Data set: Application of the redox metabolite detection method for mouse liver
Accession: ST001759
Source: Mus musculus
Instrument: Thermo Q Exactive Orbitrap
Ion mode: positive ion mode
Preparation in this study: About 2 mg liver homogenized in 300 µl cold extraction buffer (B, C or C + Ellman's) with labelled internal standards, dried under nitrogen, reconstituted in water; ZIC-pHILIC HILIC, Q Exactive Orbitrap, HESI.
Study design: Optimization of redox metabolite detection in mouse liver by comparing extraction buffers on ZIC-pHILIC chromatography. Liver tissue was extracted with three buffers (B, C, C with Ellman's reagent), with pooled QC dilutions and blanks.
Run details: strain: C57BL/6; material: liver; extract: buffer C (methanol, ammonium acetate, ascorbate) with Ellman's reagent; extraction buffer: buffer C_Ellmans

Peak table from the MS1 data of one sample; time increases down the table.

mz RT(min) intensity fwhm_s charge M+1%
601.522 6.94 2.7e4 9 - -
197.053 6.96 7.5e4 17 - -
440.138 6.96 2.7e4 18 - -
614.180 6.96 2.3e4 14 - -
158.045 6.99 1.1e5 18 - -
192.074 6.99 5.3e4 17 - -
452.394 6.99 2.8e4 21 - -
122.060 6.99 2.5e4 24 - -
496.420 6.99 2.5e4 17 - -
125.090 6.99 2.2e4 23 - -
616.176 7.01 2.5e5 93 - -
244.079 7.01 8.7e4 47 - -
232.154 7.01 6.9e4 11 - -
240.078 7.01 6.5e4 12 - -
118.090 7.01 4.1e4 12 - -
577.413 7.01 3.9e4 68 - -
171.090 7.01 3.5e4 17 - -
616.477 7.01 3.5e4 17 - -
332.005 7.01 3.4e4 115 - -
177.091 7.01 3.1e4 39 - -
198.124 7.01 3.1e4 20 - -
212.164 7.01 2.8e4 12 - -
168.066 7.01 2.7e4 14 - -
213.123 7.01 2.7e4 26 - -
654.566 7.01 2.5e4 12 - -
102.099 7.01 2.4e4 8 - -
177.087 7.04 7.3e4 15 - -
217.118 7.04 7.1e4 27 - -
390.076 7.04 6.6e4 15 - -
496.340 7.04 4.5e4 14 - -
120.091 7.04 4.0e4 6 - -
211.181 7.04 3.3e4 45 - -
808.579 7.04 2.9e4 15 - -
388.393 7.04 2.8e4 6 - -
180.087 7.04 2.7e4 35 - -
285.200 7.04 2.5e4 14 - -
244.933 7.04 2.4e4 11 - -
120.066 7.07 1.8e5 24 - -
202.043 7.07 6.8e4 18 - -
243.170 7.07 3.4e4 14 - -
278.269 7.07 3.0e4 87 - -
449.293 7.07 2.7e4 9 - -
155.154 7.07 2.6e4 45 - -
419.160 7.07 2.5e4 17 - -
464.144 7.07 2.2e4 11 - -
162.050 7.09 1.4e5 18 - -
77.091 7.09 5.9e4 15 - -
237.052 7.09 3.8e4 15 - -
216.123 7.09 3.8e4 30 - -
489.361 7.09 3.4e4 69 - -
376.059 7.09 3.3e4 30 - -
211.169 7.09 3.1e4 32 - -
185.154 7.09 2.7e4 21 - -
125.107 7.09 2.5e4 14 - -
124.100 7.12 2.2e5 20 - -
617.179 7.12 1.1e5 75 - -
288.203 7.12 9.8e4 23 - -
588.447 7.12 5.4e4 38 - -
176.092 7.12 5.2e4 14 - -
125.096 7.12 3.0e4 98 - -
350.977 7.12 3.0e4 8 - -
234.982 7.12 2.6e4 18 - -
332.170 7.14 7.5e4 15 - -
188.054 7.14 6.6e4 41 - -
244.094 7.14 4.0e4 9 - -
362.211 7.14 3.7e4 26 - -
159.149 7.14 3.3e4 23 - -
241.100 7.14 3.2e4 8 - -
221.074 7.14 2.7e4 23 - -
164.136 7.14 2.2e4 12 - -
306.081 7.17 2.0e5 21 - -
227.114 7.17 7.1e4 23 - -
322.054 7.17 6.2e4 20 - -
129.139 7.17 3.1e4 18 - -
116.107 7.17 3.0e4 56 - -
152.057 7.19 1.9e5 23 - -
830.128 7.19 8.4e4 18 - -
154.134 7.19 2.5e4 27 - -
612.181 7.19 2.5e4 29 - -
263.076 7.22 4.7e4 20 - -
240.142 7.22 4.6e4 133 - -
276.144 7.22 4.3e4 14 - -
186.185 7.22 4.1e4 69 - -
147.047 7.22 2.3e4 11 - -
808.146 7.24 2.0e5 15 1 28
439.101 7.24 9.1e4 15 - -
220.118 7.24 3.4e4 26 - -
157.134 7.24 3.3e4 95 - -
180.160 7.24 2.2e4 12 - -
182.190 7.27 1.2e5 53 - -
885.134 7.27 1.2e5 17 1 36
348.070 7.27 9.9e4 18 - -
457.112 7.27 6.8e4 18 - -
206.067 7.27 3.9e4 39 - -
151.112 7.27 3.6e4 93 - -
285.102 7.27 3.4e4 15 - -
831.129 7.27 3.1e4 11 - -
156.102 7.27 2.6e4 30 - -
202.922 7.27 2.6e4 12 - -
181.122 7.27 2.4e4 11 - -
144.029 7.29 4.7e4 24 - -
150.998 7.32 4.9e4 18 - -
225.072 7.34 1.9e5 21 - -
257.124 7.34 1.2e5 36 - -
824.148 7.34 6.0e4 18 - -
200.027 7.34 3.7e4 14 - -
306.300 7.34 3.6e4 95 - -
355.284 7.34 3.3e4 74 - -
118.069 7.34 3.3e4 69 - -
242.125 7.37 1.9e5 18 - -
208.045 7.37 1.2e5 23 - -
192.123 7.37 1.0e5 17 - -
253.103 7.37 9.4e4 26 - -
116.065 7.37 5.7e4 17 - -
521.381 7.37 5.5e4 87 - -
167.107 7.37 4.8e4 151 - -
270.217 7.37 4.6e4 51 - -
332.095 7.37 4.5e4 26 - -
260.197 7.37 3.6e4 23 - -
124.059 7.37 3.1e4 93 - -
183.102 7.37 2.8e4 41 - -
211.181 7.37 2.7e4 20 - -
213.123 7.37 2.6e4 14 - -
305.303 7.37 2.4e4 27 - -
221.110 7.39 2.3e5 17 - -
230.027 7.39 2.0e5 24 - -
262.091 7.39 1.5e5 21 - -
207.057 7.39 1.5e5 12 - -
116.075 7.39 1.3e5 17 - -
115.123 7.39 1.2e5 65 - -
241.117 7.39 1.1e5 17 - -
116.067 7.39 1.0e5 15 - -
218.139 7.39 8.3e4 18 - -
264.106 7.39 7.7e4 18 - -
75.076 7.39 6.4e4 15 - -
90.091 7.39 6.3e4 39 - -
125.015 7.39 5.9e4 15 - -
121.081 7.39 5.2e4 18 - -
252.009 7.39 5.0e4 21 - -
219.097 7.39 4.6e4 14 - -
206.102 7.39 4.5e4 18 - -
116.037 7.39 3.9e4 11 - -
143.040 7.39 3.9e4 101 - -
155.154 7.39 2.7e4 26 - -
621.439 7.39 2.7e4 29 - -
111.055 7.39 2.5e4 23 - -
252.078 7.39 2.4e4 15 - -
556.082 7.42 1.9e5 14 1 23
190.035 7.42 1.5e5 27 - -
90.055 7.42 1.3e5 14 - -
117.068 7.42 7.7e4 17 - -
160.035 7.42 7.2e4 17 - -
252.159 7.42 3.7e4 72 - -
217.082 7.42 3.5e4 9 - -
758.220 7.42 3.5e4 90 1 71
123.117 7.42 3.4e4 87 - -
278.065 7.42 3.0e4 12 - -
185.154 7.42 2.6e4 12 - -
155.043 7.44 2.0e5 17 - -
226.045 7.44 1.3e5 18 - -
276.126 7.44 1.0e5 17 - -
578.063 7.44 3.8e4 12 - -
121.065 7.44 3.8e4 21 - -
752.513 7.44 3.1e4 30 - -
600.468 7.44 3.0e4 11 - -
99.055 7.44 2.9e4 63 - -
323.038 7.47 2.0e5 18 - -
400.146 7.47 1.2e5 14 - -
329.046 7.47 1.1e5 17 - -
314.181 7.47 8.2e4 15 - -
610.092 7.47 5.9e4 14 - -
159.065 7.47 5.6e4 18 - -
116.076 7.47 4.2e4 14 - -
400.305 7.47 3.8e4 101 - -
665.465 7.47 3.4e4 12 - -
236.072 7.47 3.3e4 12 - -
404.236 7.47 3.0e4 15 - -
185.117 7.47 2.8e4 27 - -
414.006 7.49 2.2e5 9 - -
119.085 7.49 1.2e5 45 - -
241.154 7.49 9.7e4 33 - -
174.085 7.49 8.9e4 20 - -
145.100 7.49 8.5e4 20 - -
172.133 7.49 7.5e4 174 - -
141.051 7.49 4.2e4 134 - -
127.075 7.49 3.4e4 59 - -
535.265 7.49 3.3e4 17 - -
173.154 7.49 3.2e4 30 - -
191.111 7.49 3.1e4 32 - -
191.105 7.49 3.0e4 12 - -
193.159 7.49 2.9e4 11 - -
197.154 7.49 2.5e4 29 - -
119.049 7.52 2.1e5 17 - -
147.044 7.52 2.0e5 18 - -
210.089 7.52 1.0e5 18 - -
248.027 7.52 4.8e4 20 - -
466.157 7.52 4.2e4 9 - -
348.091 7.52 4.1e4 15 - -
195.088 7.52 4.0e4 119 - -
186.185 7.52 3.6e4 26 - -
139.112 7.52 3.5e4 102 - -
332.999 7.52 3.1e4 14 - -
109.101 7.52 3.0e4 59 - -
537.355 7.52 3.0e4 9 - -
135.080 7.52 3.0e4 26 - -
784.581 7.52 2.4e4 18 - -
175.058 7.54 8.8e4 18 - -
211.105 7.54 8.5e4 14 - -
161.100 7.54 8.2e4 15 - -
152.071 7.54 7.0e4 21 - -
118.065 7.54 4.1e4 36 - -
182.073 7.54 3.4e4 14 - -
256.069 7.54 3.2e4 8 - -
91.054 7.54 3.2e4 17 - -
116.107 7.54 2.8e4 18 - -
440.138 7.57 1.0e5 20 - -
456.112 7.57 4.6e4 23 - -
354.285 7.57 3.2e4 29 - -
364.342 7.57 3.2e4 20 - -
334.338 7.59 2.8e4 24 - -
212.165 7.59 2.7e4 15 - -
360.977 7.59 2.6e4 23 - -
156.991 7.59 2.2e4 12 - -
197.975 7.62 7.4e4 21 - -
251.988 7.62 4.8e4 21 - -
449.039 7.62 3.5e4 15 - -
291.253 7.62 3.2e4 6 - -
222.206 7.62 3.2e4 14 - -
267.137 7.62 3.0e4 11 - -
190.127 7.62 2.9e4 14 - -
200.201 7.62 2.5e4 24 - -
127.112 7.62 2.5e4 21 - -
277.040 7.64 2.7e4 12 - -
144.102 7.67 2.1e5 6 - -
248.149 7.67 2.0e5 8 - -
158.118 7.67 1.2e5 6 - -
130.050 7.67 1.1e5 12 - -
171.076 7.67 7.0e4 18 - -
128.071 7.67 5.3e4 50 - -
201.087 7.67 5.2e4 35 - -
219.117 7.67 3.7e4 9 - -
198.113 7.67 3.4e4 101 - -
122.081 7.69 1.3e5 18 - -
435.300 7.69 6.5e4 140 - -
488.301 7.69 5.6e4 71 - -
234.982 7.69 5.6e4 21 - -
118.123 7.69 4.9e4 32 - -
222.097 7.69 3.9e4 23 - -
288.203 7.69 3.2e4 17 - -
448.349 7.69 2.9e4 9 - -
489.360 7.69 2.4e4 15 - -
212.999 7.72 5.9e4 18 - -
422.028 7.72 5.6e4 17 - -
476.322 7.72 5.0e4 145 - -
177.087 7.72 4.2e4 33 - -
170.964 7.72 4.1e4 11 - -
305.303 7.72 2.4e4 14 - -
404.042 7.74 3.2e4 12 - -
550.217 7.74 2.6e4 18 - -
144.066 7.77 1.4e5 20 - -
262.128 7.77 4.5e4 24 - -
231.170 7.77 3.6e4 8 - -
533.387 7.77 3.2e4 53 - -
226.097 7.77 2.8e4 30 - -
405.300 7.77 2.7e4 21 - -
229.154 7.79 1.2e5 17 - -
377.203 7.79 9.3e4 17 - -
190.144 7.79 7.7e4 18 - -
162.059 7.79 4.1e4 8 - -
306.154 7.79 3.5e4 30 - -
156.149 7.79 3.5e4 29 - -
364.136 7.79 3.3e4 24 - -
285.200 7.79 3.3e4 18 - -
205.137 7.79 2.6e4 14 - -
332.145 7.82 1.8e5 15 1 22
260.074 7.82 6.6e4 23 - -
270.958 7.82 5.9e4 18 - -
354.127 7.84 1.1e5 15 - -
304.139 7.84 9.1e4 12 - -
249.108 7.84 7.0e4 18 - -
148.982 7.84 5.0e4 24 - -
232.118 7.84 3.7e4 9 - -
147.022 7.84 3.1e4 21 - -
332.999 7.84 2.4e4 14 - -
371.113 7.87 1.8e5 17 - -
377.031 7.87 8.9e4 14 - -
395.017 7.87 7.2e4 18 - -
399.013 7.87 6.3e4 15 - -
74.094 7.87 5.2e4 9 - -
266.962 7.87 4.3e4 21 - -
260.197 7.87 4.2e4 23 - -
220.082 7.87 4.0e4 23 - -
169.086 7.87 3.7e4 69 - -
139.075 7.87 3.2e4 23 - -
239.128 7.87 3.0e4 24 - -
154.086 7.87 2.8e4 41 - -
312.362 7.87 2.5e4 8 - -
538.163 7.89 5.6e4 164 - -
291.253 7.89 3.7e4 9 - -
807.570 7.89 3.0e4 12 - -
191.111 7.89 2.9e4 17 - -
173.092 7.92 1.1e5 21 - -
244.129 7.92 1.1e5 15 - -
224.977 7.92 5.2e4 17 - -
248.124 7.92 4.3e4 23 - -
312.977 7.92 4.3e4 17 - -
168.138 7.92 4.1e4 107 - -
464.144 7.92 4.0e4 15 - -
362.211 7.92 3.7e4 35 - -
364.341 7.92 3.6e4 7 - -
340.268 7.92 3.3e4 27 - -
225.048 7.92 3.1e4 14 - -
217.107 7.92 3.0e4 116 - -
118.069 7.92 2.9e4 12 - -
419.160 7.94 1.7e5 35 1 21
288.144 7.94 8.7e4 26 - -
854.094 7.94 7.1e4 14 - -
352.153 7.94 6.7e4 14 - -
162.093 7.94 5.6e4 23 - -
80.948 7.94 5.2e4 30 - -
611.184 7.94 4.9e4 81 - -
161.130 7.94 4.7e4 14 - -
697.210 7.94 4.6e4 26 - -
416.554 7.94 3.8e4 12 - -
103.039 7.94 3.4e4 9 - -
74.079 7.94 3.3e4 47 - -
85.028 7.94 2.9e4 14 - -
213.123 7.94 2.9e4 17 - -
111.117 7.94 2.4e4 20 - -
307.095 7.97 2.0e5 14 - -
832.114 7.97 1.7e5 12 1 30
320.170 7.97 1.6e5 15 - -
162.166 7.97 1.5e5 17 - -
162.101 7.97 1.3e5 14 - -
164.119 7.97 1.3e5 15 - -
102.091 7.97 9.6e4 23 - -
203.066 7.97 9.3e4 17 - -
160.126 7.97 8.0e4 10 - -
405.570 7.97 7.8e4 14 - -
520.436 7.97 5.3e4 143 - -
421.321 7.97 5.3e4 24 - -
530.998 7.97 4.7e4 11 - -
207.098 7.97 4.2e4 24 - -
367.022 7.97 3.8e4 14 - -
656.581 7.97 3.8e4 44 - -
404.236 7.97 3.2e4 29 - -
448.349 7.97 3.1e4 23 - -
90.014 7.97 2.8e4 9 - -
90.013 7.97 2.7e4 7 - -
173.153 7.97 2.5e4 14 - -
154.134 7.99 4.3e4 74 - -
149.060 7.99 4.2e4 152 - -
211.019 7.99 3.5e4 11 - -
89.035 7.99 3.4e4 12 - -
237.170 7.99 3.3e4 74 - -
198.089 8.02 2.6e5 14 - -
162.104 8.02 2.4e5 21 - -
332.170 8.02 1.6e5 18 - -
596.217 8.02 9.8e4 15 - -
185.159 8.02 6.7e4 29 - -
423.085 8.02 6.0e4 14 - -
304.248 8.02 5.9e4 174 - -
376.196 8.02 5.4e4 11 - -
289.139 8.02 5.2e4 12 - -
112.076 8.02 4.4e4 24 - -
369.213 8.02 3.8e4 26 - -
99.055 8.02 2.9e4 17 - -
329.077 8.02 2.4e4 10 - -
144.102 8.04 2.3e5 18 - -
136.062 8.04 2.0e5 26 - -
197.090 8.04 2.0e5 17 - -
362.969 8.04 1.7e5 17 - -
252.997 8.04 1.1e5 421 - -
160.127 8.04 7.8e4 14 - -
429.092 8.04 7.6e4 18 - -
300.994 8.04 7.2e4 20 - -
246.145 8.04 5.3e4 12 - -
166.053 8.04 5.2e4 17 - -
447.050 8.04 4.4e4 11 - -
177.091 8.04 4.4e4 68 - -
134.027 8.04 4.2e4 14 - -
580.322 8.04 4.1e4 27 - -
308.279 8.04 3.4e4 32 - -
426.210 8.04 3.4e4 21 - -
556.441 8.04 3.3e4 60 - -
181.122 8.04 2.8e4 17 - -
181.008 8.07 2.4e5 20 - -
323.012 8.07 1.8e5 17 - -
269.111 8.07 5.7e4 12 - -
162.998 8.07 3.7e4 134 - -
206.067 8.07 3.0e4 18 - -
109.101 8.07 2.8e4 15 - -
111.055 8.07 2.6e4 29 - -
208.133 8.07 2.5e4 17 - -
74.098 8.09 1.5e5 14 - -
190.119 8.09 7.2e4 17 - -
359.204 8.09 4.7e4 15 - -
493.408 8.09 4.4e4 75 - -
237.108 8.09 3.7e4 53 - -
612.181 8.09 3.6e4 38 - -
